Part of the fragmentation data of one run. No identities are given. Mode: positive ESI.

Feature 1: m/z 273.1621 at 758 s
strong (>30%): 110.0996 118.0880 121.0369 176.1439 183.1087 198.1433 273.1654
medium (5-30%): 135.1214 199.0999 200.0700

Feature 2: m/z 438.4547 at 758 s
strong (>30%): 149.0974 155.1063 177.1571 186.1852 205.0785 288.1557 290.1763 371.1575 403.4169 435.3556

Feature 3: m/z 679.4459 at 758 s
strong (>30%): 200.9509 265.9661 270.9753 298.9142 365.2712 488.3448 531.3040 608.3904 614.1118 679.4550

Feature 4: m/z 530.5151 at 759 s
strong (>30%): 134.1009 158.9632 226.9476 237.1475 349.1966 441.3301 471.4131 488.4730 496.3243 527.4446

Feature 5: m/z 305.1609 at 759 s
strong (>30%): 109.1037 123.0755 163.0056 184.1150 212.2317 229.8624 262.0790 288.1459 303.2038 305.1595

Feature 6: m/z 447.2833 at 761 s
strong (>30%): 447.2859
medium (5-30%): 121.1047 158.9636 195.1010 251.0860 377.1960 444.3467 445.2314 445.2702 445.3574

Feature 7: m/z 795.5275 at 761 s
strong (>30%): 226.9499 252.0931 257.2993 262.2460 374.3062 394.8948 510.5529 523.6046 638.8802 795.5342

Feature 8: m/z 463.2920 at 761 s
strong (>30%): 181.1182 270.3170 287.1528 291.1194 363.2145 389.2431 407.2394 461.2680 461.2846 461.3197

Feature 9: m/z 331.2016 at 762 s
strong (>30%): 124.9194 147.1208 151.1117 169.1019 180.0993 229.1053 265.1358 268.2628 274.1530 329.1839

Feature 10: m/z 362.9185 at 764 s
strong (>30%): 158.9646 226.9510 361.2281 361.2714
medium (5-30%): 90.9777 119.0884 191.0801 305.1685 361.1430 361.1667

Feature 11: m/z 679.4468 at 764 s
strong (>30%): 225.1073 325.0620 347.9592 370.0219 525.5673 552.3614 607.3899 665.4405 676.9483 677.3884

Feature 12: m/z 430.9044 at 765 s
strong (>30%): 158.9626 226.9516
medium (5-30%): 227.9564 235.2103 314.1630 333.2006 361.1600 429.3002 429.3114 429.3281

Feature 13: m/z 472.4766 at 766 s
strong (>30%): 132.9835 158.9605 172.1139 315.1950 319.1972 333.1620 335.1887 415.3552 429.3937 469.3644

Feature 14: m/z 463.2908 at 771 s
strong (>30%): 122.1024 165.0948 253.2029 277.1405 333.1599 375.2038 394.2029 432.2917 461.2184 461.2831

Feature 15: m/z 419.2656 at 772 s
strong (>30%): 205.0879 281.1312 303.1874 315.8702 333.1635 343.2829 352.4298 391.3176 417.2521 417.3095

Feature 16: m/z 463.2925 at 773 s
strong (>30%): 107.9739 193.0833 233.0365 305.1418 343.2055 443.3522 461.2767 461.2823 461.3203 461.3529

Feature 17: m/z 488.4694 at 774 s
strong (>30%): 158.9587 191.1116 333.1293 333.2710 385.3203 386.2234 443.3924 479.9288 485.3561 486.3621

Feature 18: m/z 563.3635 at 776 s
strong (>30%): 158.9630 226.9501 563.3675
medium (5-30%): 219.0197 255.2909 282.3166 560.3898 561.3053 561.3680 561.4310

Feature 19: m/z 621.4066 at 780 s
strong (>30%): 226.9524 508.5499 619.4185
medium (5-30%): 114.0897 216.9201 264.9133 279.1531 530.4395 619.3686 619.4061

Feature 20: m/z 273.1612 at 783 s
strong (>30%): 113.0600 135.1216 176.1151 181.0812 184.1208 185.1211 225.1073 230.1945 231.8978 256.2666

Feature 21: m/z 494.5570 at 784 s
strong (>30%): 106.9585 144.0782 158.9651 223.0902 226.9541 268.3186 270.3208 321.1338 391.1985 419.8975

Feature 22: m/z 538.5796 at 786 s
strong (>30%): 256.2640 282.3117 284.2965 492.5413 521.5720 535.2935 535.3918 536.6113
medium (5-30%): 201.9578 332.8625

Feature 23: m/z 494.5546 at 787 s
strong (>30%): 158.9660 226.9506
medium (5-30%): 123.0423 172.1168 239.1613 254.2787 382.1607 435.3973 466.3250 491.2672

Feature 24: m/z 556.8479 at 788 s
strong (>30%): 158.9639 200.9568 226.9514
medium (5-30%): 137.0976 218.9149 238.9582 254.2832 309.2711 313.0594 554.3709

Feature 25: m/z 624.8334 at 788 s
strong (>30%): 158.9620 216.9225 226.9500
medium (5-30%): 122.0957 285.1095 295.1888 352.9006 510.5567 621.4184 622.4206

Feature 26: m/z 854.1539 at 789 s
strong (>30%): 216.9239 226.9502 347.2185 362.9246 379.9144 430.9156
medium (5-30%): 378.9001 446.8864 447.9058 448.8926

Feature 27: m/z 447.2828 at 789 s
strong (>30%): 108.9961 158.9662 159.9712 238.1418 321.2702 387.2458 430.2773 444.3204 445.2004 445.2774

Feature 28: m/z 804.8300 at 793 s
strong (>30%): 226.9499 326.8841 362.9209 430.9151 479.3007 494.2885 522.5925 523.5961 634.8623 739.4845

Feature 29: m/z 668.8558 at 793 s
strong (>30%): 226.9491 362.9220
medium (5-30%): 122.9277 163.1201 227.9623 242.9337 396.8681 430.9129 666.3558 666.4078

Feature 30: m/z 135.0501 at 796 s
strong (>30%): 91.0105 107.0758 120.0807 121.0869 122.0839
medium (5-30%): 118.0558

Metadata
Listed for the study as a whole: Acropora, Porites
MS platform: maXis
Preparation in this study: Tissue discs extracted in 70% methanol/30% water; Bruker maXis qTOF, water-acetonitrile gradient with 0.1% formic acid, 0.5 ml/min, positive mode data-dependent MS/MS.
Extract: 70% methanol
Material: coral or algae tissue disc
Method: maXis qTOF positive mode
Transect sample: E
Setting: Flint island
Study: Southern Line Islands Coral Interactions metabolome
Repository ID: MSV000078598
